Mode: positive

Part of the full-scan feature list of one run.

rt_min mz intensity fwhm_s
10.93 146.967 3.0e0 6
10.94 159.974 1.0e1 4
10.94 114.014 4.1e0 3
10.95 143.960 2.3e1 9
10.95 112.958 1.0e1 4
10.95 138.975 8.7e0 4
10.95 110.516 4.1e0 6
10.96 505.255 4.3e1 13
10.96 117.964 1.6e1 5
10.96 112.518 1.3e1 6
10.96 223.992 8.4e0 6
10.96 153.134 3.0e0 4
10.97 161.974 3.0e0 4
10.98 241.887 2.3e1 4
10.98 558.170 1.6e1 5
10.98 143.044 4.1e0 4
10.98 109.022 3.0e0 5
10.99 165.984 9.7e0 4
10.99 172.002 9.1e0 5
10.99 229.054 5.1e0 3
10.99 100.966 3.0e0 3
11.00 139.987 3.3e1 5
11.00 184.991 2.7e1 6
11.00 300.972 9.1e0 5
11.01 130.967 3.2e1 12
11.01 159.967 1.1e1 14
11.01 242.888 6.1e0 4
11.01 578.250 4.1e0 6
11.01 110.516 4.1e0 6
11.02 527.232 1.4e1 4
11.03 100.509 3.9e1 41
11.03 260.889 3.0e0 5
11.04 241.879 1.4e1 3
11.04 101.509 7.1e0 3
11.04 331.144 6.1e0 3
11.04 114.010 4.1e0 8
11.04 111.123 3.0e0 3
11.04 128.954 3.7e1 23
11.04 100.013 8.9e0 3
11.04 300.968 6.4e0 4
